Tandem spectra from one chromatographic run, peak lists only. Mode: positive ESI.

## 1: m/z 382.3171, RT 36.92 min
peak mz Relative
1 103.106 999
2 175.044 584
3 364.328 428
4 337.075 322
5 365.331 85
6 311.187 50
7 346.252 41
8 319.225 41
9 322.279 40
10 338.311 34
11 266.325 32
12 309.304 28
13 326.160 28
14 251.187 21

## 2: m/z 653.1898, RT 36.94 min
peak mz Relative
1 635.564 999
2 447.275 342
3 590.546 290
4 468.505 219
5 595.110 191
6 593.457 186
7 608.549 179
8 623.425 177
9 523.286 173
10 607.785 164
11 184.167 150
12 589.264 138
13 637.139 118
14 634.592 117

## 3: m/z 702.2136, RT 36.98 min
peak mz Relative
1 684.645 999
2 685.536 611
3 445.080 520
4 644.676 501
5 666.970 400
6 409.029 352
7 667.622 350
8 371.143 298
9 621.454 291
10 503.306 284
11 642.592 269
12 683.754 256
13 657.394 244
14 517.609 196

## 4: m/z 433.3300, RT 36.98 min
peak mz Relative
1 98.984 999
2 149.023 257
3 210.950 229
4 208.953 162
5 244.998 54
6 313.275 39
7 212.946 31
8 239.000 30
9 322.919 30
10 377.092 27
11 320.918 24

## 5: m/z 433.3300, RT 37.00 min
peak mz Relative
1 293.112 999
2 275.071 880
3 320.837 880
4 141.011 743
5 307.125 743
6 289.040 702
7 127.033 633
8 322.835 591
9 377.079 325
10 415.237 302
11 148.930 158
12 416.190 127
13 166.964 102
14 208.896 93

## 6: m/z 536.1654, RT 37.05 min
peak mz Relative
1 299.062 999
2 281.052 767
3 149.045 650
4 344.977 348
5 415.037 173
6 167.056 156
7 359.030 131
8 221.084 117
9 326.966 99
10 223.064 83
11 341.019 79
12 225.043 78
13 239.095 59
14 147.066 41

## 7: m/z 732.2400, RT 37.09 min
peak mz Relative
1 183.954 999
2 714.530 127
3 447.092 121
4 715.443 116
5 446.181 106
6 445.136 100
7 669.243 96
8 355.058 78
9 431.152 72
10 429.102 68
11 371.107 66
12 713.880 61
13 430.203 59
14 357.119 57

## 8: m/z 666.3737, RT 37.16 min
peak mz Relative
1 621.310 999
2 509.185 418
3 279.115 112
4 453.123 110
5 565.248 108
6 433.154 82
7 335.177 82
8 271.206 67
9 223.052 49
10 215.142 39
11 495.441 28

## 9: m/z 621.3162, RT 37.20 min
peak mz Relative
1 433.154 999
2 621.310 931
3 223.052 535
4 271.206 411
5 279.115 368
6 147.117 334
7 453.123 324
8 215.144 292
9 509.186 248
10 244.998 207
11 377.092 176
12 321.029 144
13 159.081 133
14 335.177 124

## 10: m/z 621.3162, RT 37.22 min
peak mz Relative
1 565.286 999
2 509.215 307
3 433.214 169
4 335.175 131
5 271.219 126
6 603.473 85
7 241.162 73
8 215.135 49
9 279.068 40
10 434.150 37
11 453.242 33
12 604.380 30
13 243.157 28
14 566.390 27

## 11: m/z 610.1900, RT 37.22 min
peak mz Relative
1 355.070 999
2 221.085 216
3 285.010 161
4 299.062 137
5 281.052 123
6 149.045 110
7 415.037 109
8 239.095 102
9 400.985 70
10 418.996 42
11 489.054 32
12 344.977 29
13 167.055 23
14 267.000 22

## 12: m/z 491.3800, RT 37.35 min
peak mz Relative
1 473.485 999
2 403.179 479
3 433.471 379
4 446.415 348
5 431.308 253
6 483.128 240
7 445.445 228
8 391.300 205
9 392.228 200
10 474.289 183
11 431.968 165
12 428.395 155
13 404.047 149
14 472.873 123

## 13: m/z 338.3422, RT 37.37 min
peak mz Relative
1 338.337 999
2 321.279 604
3 303.270 245
4 293.191 149
5 320.208 139
6 280.169 61
7 198.127 43
8 226.224 42
9 265.277 38
10 240.180 36
11 135.153 35
12 254.231 32
13 296.140 25
14 207.184 25

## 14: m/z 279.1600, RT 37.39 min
peak mz Relative
1 204.993 999
2 261.204 313
3 149.065 294
4 223.160 71
5 167.003 63
6 243.207 44
7 233.154 34
8 203.173 29
9 237.271 29
10 123.062 26
11 181.195 25
12 151.180 21

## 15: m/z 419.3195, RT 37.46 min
peak mz Relative
1 275.094 999
2 127.064 466
3 148.979 230
4 293.144 164
5 85.109 143
6 261.071 119
7 289.244 102
8 141.147 66
9 113.153 53
10 401.340 35
11 307.296 27
12 279.237 23

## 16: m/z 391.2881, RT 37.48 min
peak mz Relative
1 279.035 999
2 148.907 802
3 113.055 332
4 261.008 221
5 166.949 172
6 373.254 59
7 391.294 23
8 279.879 21
9 332.954 20

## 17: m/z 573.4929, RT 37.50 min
peak mz Relative
1 319.310 999
2 237.201 800
3 555.481 599
4 263.204 575
5 313.260 438
6 337.265 383
7 499.520 355
8 219.217 339
9 245.235 299
10 135.072 247
11 149.163 242
12 137.156 224
13 556.384 216
14 517.479 204

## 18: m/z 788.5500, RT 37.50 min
peak mz Relative
1 184.073 999
2 603.533 189
3 198.974 122
4 95.086 41
5 263.237 24
6 185.076 23
7 125.000 22
8 341.302 21

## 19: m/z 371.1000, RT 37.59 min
peak mz Relative
1 195.036 999
2 355.070 153
3 116.968 150
4 285.010 139
5 329.008 105
6 310.997 94
7 268.950 78
8 353.044 40
9 159.015 30
10 192.898 26
11 267.000 24
12 118.984 22

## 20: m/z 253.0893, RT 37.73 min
peak mz Relative
1 235.112 999
2 195.060 809
3 210.975 791
4 207.154 204
5 193.006 195
6 217.154 167
7 197.102 108
8 225.209 85
9 177.121 78
10 179.052 57
11 141.148 50
12 123.107 49
13 181.084 48
14 212.042 46

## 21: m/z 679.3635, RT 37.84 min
peak mz Relative
1 661.285 999
2 662.512 713
3 621.519 328
4 619.701 215
5 549.406 209
6 615.526 192
7 457.317 154
8 633.633 153
9 664.833 130
10 347.195 130
11 605.365 110
12 602.343 107
13 634.567 106
14 255.138 102

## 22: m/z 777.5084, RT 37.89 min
peak mz Relative
1 184.073 999
2 313.274 994
3 311.236 353
4 385.274 350
5 293.227 211
6 185.077 167
7 777.507 140
8 283.244 65
9 367.263 62
10 269.225 62
11 155.010 51
12 213.164 50
13 267.216 35
14 136.137 34

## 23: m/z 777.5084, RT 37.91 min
peak mz Relative
1 759.580 999
2 385.229 575
3 313.286 346
4 592.652 160
5 293.282 143
6 311.331 135
7 449.285 114
8 760.620 99
9 465.286 76
10 184.111 75
11 269.160 72
12 719.732 51
13 623.485 50
14 718.619 44

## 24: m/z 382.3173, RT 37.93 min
peak mz Relative
1 103.060 999
2 175.120 606
3 364.362 387
4 337.186 208
5 365.221 114
6 322.130 111
7 324.962 51
8 323.915 32
9 294.253 27
10 320.015 27
11 178.205 25
12 97.016 24
13 304.186 23
14 220.138 22

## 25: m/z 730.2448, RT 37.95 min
peak mz Relative
1 429.176 999
2 445.086 807
3 667.218 737
4 589.658 599
5 712.536 384
6 355.104 376
7 371.141 362
8 545.509 256
9 184.023 208
10 670.452 171
11 632.688 161
12 653.028 144
13 631.705 135
14 672.413 122

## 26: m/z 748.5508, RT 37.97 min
peak mz Relative
1 184.040 999
2 730.621 246
3 364.364 43
4 605.618 40
5 563.599 38
6 607.546 37
7 731.630 31
8 650.623 27

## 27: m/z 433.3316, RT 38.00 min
peak mz Relative
1 275.052 999
2 141.047 859
3 127.035 823
4 289.060 713
5 293.109 647
6 307.179 453
7 85.098 409
8 99.066 188
9 320.983 109
10 149.057 93
11 322.931 50
12 167.030 42
13 415.370 38
14 261.150 20

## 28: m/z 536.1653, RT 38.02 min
peak mz Relative
1 299.062 999
2 281.051 798
3 149.045 602
4 415.037 413
5 344.976 274
6 359.029 162
7 167.055 127
8 221.084 125
9 223.064 122
10 341.018 93
11 326.966 72
12 239.095 60
13 225.043 53
14 147.066 44

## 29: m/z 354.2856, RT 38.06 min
peak mz Relative
1 103.051 999
2 175.028 729
3 337.183 341
4 336.260 86
5 309.201 43
6 266.967 40

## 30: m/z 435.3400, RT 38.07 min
peak mz Relative
1 98.984 999
2 149.023 101
3 150.027 88
4 109.102 54
5 210.951 49
6 95.086 34
7 123.117 26
8 123.081 23
9 149.132 22
10 100.989 21
11 383.166 21

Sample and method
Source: Mus musculus
Instrument: LTQ Orbitrap Velos
Preparation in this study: MPLEx chloroform/methanol extraction of homogenized lung; lipid (organic) phase analyzed by LC-MS/MS on LTQ Orbitrap Velos, positive mode.
This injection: material: lung; method: lipidomics LC-MS/MS positive mode, LTQ Orbitrap Velos; time: 2 days
Title: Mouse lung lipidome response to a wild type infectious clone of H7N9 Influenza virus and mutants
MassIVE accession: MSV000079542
